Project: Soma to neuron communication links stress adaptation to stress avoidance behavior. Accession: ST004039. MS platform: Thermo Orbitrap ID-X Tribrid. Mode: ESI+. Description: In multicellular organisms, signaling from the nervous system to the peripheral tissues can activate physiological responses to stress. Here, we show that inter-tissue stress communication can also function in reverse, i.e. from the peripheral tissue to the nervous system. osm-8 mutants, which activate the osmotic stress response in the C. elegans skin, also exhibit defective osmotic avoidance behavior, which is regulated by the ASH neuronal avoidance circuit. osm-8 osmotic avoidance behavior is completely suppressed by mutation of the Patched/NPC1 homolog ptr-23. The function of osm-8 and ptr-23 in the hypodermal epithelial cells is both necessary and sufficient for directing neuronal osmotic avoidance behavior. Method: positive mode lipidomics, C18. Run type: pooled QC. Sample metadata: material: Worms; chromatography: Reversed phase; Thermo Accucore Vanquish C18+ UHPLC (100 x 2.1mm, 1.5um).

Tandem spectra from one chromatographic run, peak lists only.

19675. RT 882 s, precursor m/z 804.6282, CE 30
86.0964 4
124.9998 3
184.0731 100
185.0764 40
186.0775 41
187.0811 7
804.6299 2

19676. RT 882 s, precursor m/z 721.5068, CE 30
156.2002 83
161.2006 100
167.8987 82
170.1918 88
235.9379 82
237.7797 88
287.8470 84
331.7415 83
346.9222 90
427.9144 83
505.5159 95
558.5047 93
623.3294 87
714.7218 80

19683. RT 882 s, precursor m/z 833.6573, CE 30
139.8321 8
184.0732 100
185.0763 11
298.2532 9
321.3112 8
420.9503 9

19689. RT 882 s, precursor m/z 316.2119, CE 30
63.0043 64
102.0915 94
111.0434 100
227.9000 68
262.2986 67
286.7624 79
316.2152 74

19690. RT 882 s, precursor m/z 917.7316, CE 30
184.0732 100
300.0146 6
301.0141 8
425.9115 3
504.3464 6
518.3619 4
800.6097 11

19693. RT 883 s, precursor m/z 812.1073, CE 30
86.0964 7
146.9815 10
184.0518 3
184.0732 100
185.0772 3
504.3461 4
518.3608 2
617.5518 3
639.5387 5
640.5364 3
763.5281 5
764.5269 2

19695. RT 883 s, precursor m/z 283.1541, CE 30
53.0433 93
68.7552 81
76.1226 85
96.6764 81
162.8211 77
233.8823 100

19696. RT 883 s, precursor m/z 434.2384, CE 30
50.0149 93
53.5347 98
64.6276 88
86.5664 96
241.7764 83
291.7942 100

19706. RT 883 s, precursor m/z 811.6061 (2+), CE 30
184.0517 3
184.0731 100
185.0772 5
504.3449 6
518.3602 4
617.5536 5
618.5524 3
639.5312 12
640.5388 3
763.5251 11
764.5329 5
800.6227 7
822.5990 14
823.6064 5

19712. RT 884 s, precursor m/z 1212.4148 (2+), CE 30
184.0731 100
185.0768 8
504.3446 9
518.3638 7
617.5482 7
639.5311 8
640.5331 11
763.5292 13
764.5275 10
800.6179 10
801.6165 7
822.5999 27
823.6000 18
824.6100 6

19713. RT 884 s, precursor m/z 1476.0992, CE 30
177.9091 23
184.0733 33
462.4583 24
591.5367 90
592.5419 100
603.5329 100
604.5390 82
704.6295 24
828.9902 26
1127.3157 27

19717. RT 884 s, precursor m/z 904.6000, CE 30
146.9821 84
184.0743 60
639.5333 98
763.5255 100
822.5942 94

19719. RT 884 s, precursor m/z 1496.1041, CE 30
184.0743 10
226.2821 10
311.2945 25
361.2741 47
392.2904 11
544.2712 10
603.5315 100
695.1026 10
696.6494 25
714.2899 11
886.0198 10

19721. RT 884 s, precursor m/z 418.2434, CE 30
97.4352 80
103.9074 88
108.3428 100
117.7905 89
153.6713 85
197.6665 85
216.3053 90
279.8648 84
314.4275 81

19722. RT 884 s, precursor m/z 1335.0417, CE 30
179.7027 98
229.6343 100
296.7697 90

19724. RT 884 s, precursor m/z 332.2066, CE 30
82.9070 100
95.7967 95
101.3731 91

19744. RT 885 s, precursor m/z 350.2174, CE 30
57.8420 91
68.1802 100
79.2782 90
83.6017 88
95.2380 92
182.0686 96

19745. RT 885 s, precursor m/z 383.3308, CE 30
57.1355 19
102.7577 19
227.2900 18
294.5333 23
326.7888 16
383.3304 100

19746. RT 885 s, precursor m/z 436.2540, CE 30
114.1445 43
149.0231 100
264.1080 39
341.1432 42

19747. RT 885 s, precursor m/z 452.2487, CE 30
50.9739 81
63.9617 79
118.1364 69
130.0089 60
133.0852 100
184.8530 86
196.9369 67
239.1472 88

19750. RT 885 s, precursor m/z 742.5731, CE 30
83.0855 46
95.0852 42
97.1012 34
601.5518 100

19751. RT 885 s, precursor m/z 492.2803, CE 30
59.3496 58
88.5664 61
99.2122 66
102.1278 100
124.1449 65
172.2964 63

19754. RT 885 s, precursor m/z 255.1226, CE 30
78.5821 77
84.6383 95
87.9246 100
101.6127 78

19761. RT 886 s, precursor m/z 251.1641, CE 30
63.6405 91
113.6868 100
201.5687 84

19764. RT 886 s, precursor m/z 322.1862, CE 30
51.8284 96
65.3876 79
89.1288 83
103.7177 100
106.1888 81
137.6318 81
192.7645 84

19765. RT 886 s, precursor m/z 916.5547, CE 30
184.0729 71
300.0146 100
504.3453 58
518.3611 49
689.6578 24
854.0531 25

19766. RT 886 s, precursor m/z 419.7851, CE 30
74.8355 87
87.7935 93
93.7327 100
275.7132 96
417.0793 85

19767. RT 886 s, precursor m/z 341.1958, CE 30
59.9146 94
138.4141 86
138.4277 100

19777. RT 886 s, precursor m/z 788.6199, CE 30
86.0959 3
184.0522 4
184.0731 100
185.0773 9
485.3249 2
542.2365 2

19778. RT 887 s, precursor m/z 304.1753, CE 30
55.5328 100
57.7515 82
99.2770 85
160.6154 97
179.7776 84
